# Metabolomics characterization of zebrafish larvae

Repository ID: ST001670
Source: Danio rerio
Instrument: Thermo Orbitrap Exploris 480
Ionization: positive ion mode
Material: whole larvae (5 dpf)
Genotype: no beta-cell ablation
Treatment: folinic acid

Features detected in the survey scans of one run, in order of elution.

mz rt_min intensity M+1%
263.196 7.03 1.1e5 -
236.163 7.04 5.7e5 -
273.121 7.04 2.8e5 -
379.170 7.04 1.2e5 -
169.093 7.04 9.1e4 -
433.114 7.04 8.6e4 -
162.076 7.05 2.3e5 -
249.181 7.05 1.2e5 -
329.182 7.05 1.1e5 -
407.117 7.05 8.5e4 -
261.181 7.06 5.9e5 -
199.001 7.06 1.4e5 -
414.140 7.06 1.2e5 -
158.040 7.06 9.6e4 -
149.060 7.08 3.3e5 -
142.035 7.08 1.5e5 -
118.095 7.09 4.5e5 -
295.129 7.09 4.5e5 -
352.103 7.09 1.7e5 -
242.051 7.09 1.6e5 -
346.055 7.09 1.2e5 -
457.266 7.09 1.1e5 -
296.084 7.10 3.0e5 -
153.055 7.10 2.5e5 -
280.049 7.10 1.6e5 -
566.200 7.10 1.2e5 -
286.108 7.11 2.5e5 -
198.106 7.11 2.2e5 -
177.143 7.11 2.1e5 -
174.128 7.11 2.0e5 -
107.049 7.11 1.7e5 -
565.204 7.11 1.4e5 -
401.102 7.11 1.3e5 -
202.072 7.11 1.2e5 -
201.095 7.11 1.1e5 -
199.144 7.11 8.0e4 -
183.079 7.12 7.0e5 -
840.189 7.12 6.9e5 -
262.165 7.12 5.6e5 11
361.139 7.12 4.2e5 -
839.187 7.12 4.1e5 -
198.072 7.12 3.4e5 -
150.112 7.12 2.8e5 -
344.182 7.12 2.3e5 -
512.308 7.12 1.9e5 -
838.184 7.12 1.6e5 -
166.054 7.12 1.1e5 -
264.072 7.12 1.0e5 -
137.079 7.13 3.5e5 -
95.049 7.13 1.3e5 -
95.060 7.13 1.0e5 -
345.043 7.13 9.1e4 -
192.109 7.14 4.3e5 -
148.004 7.14 3.7e5 -
223.108 7.14 2.4e5 -
91.054 7.14 2.2e5 -
107.049 7.14 2.1e5 -
385.132 7.14 1.6e5 -
206.081 7.14 1.5e5 -
300.108 7.14 1.4e5 -
193.073 7.14 1.3e5 -
134.060 7.14 9.7e4 -
557.126 7.15 7.2e5 22
239.106 7.15 5.6e5 -
682.140 7.15 4.0e5 -
148.047 7.15 3.5e5 -
334.140 7.15 3.1e5 -
182.098 7.15 3.0e5 -
773.077 7.15 2.4e5 -
398.034 7.15 2.0e5 -
807.155 7.15 1.9e5 -
523.048 7.15 1.9e5 -
205.071 7.15 1.8e5 -
332.182 7.15 1.7e5 -
174.113 7.15 1.6e5 -
167.059 7.15 1.5e5 -
147.040 7.15 9.3e4 -
201.123 7.15 9.2e4 -
346.055 7.15 9.1e4 -
509.144 7.15 9.1e4 -
143.048 7.17 7.2e5 -
795.170 7.17 5.1e5 -
158.154 7.17 3.9e5 -
564.230 7.17 2.1e5 -
253.033 7.17 1.6e5 -
127.022 7.17 1.5e5 -
277.103 7.17 1.5e5 -
302.211 7.17 1.4e5 -
794.165 7.17 1.4e5 -
501.066 7.17 1.0e5 -
786.164 7.17 9.4e4 -
253.118 7.17 9.3e4 -
780.554 7.17 7.7e4 -
167.048 7.18 1.6e5 -
408.177 7.18 8.6e4 -
243.101 7.19 6.4e5 -
249.115 7.19 5.3e5 -
281.113 7.19 5.2e5 -
260.161 7.19 3.6e5 -
358.136 7.19 3.5e5 15
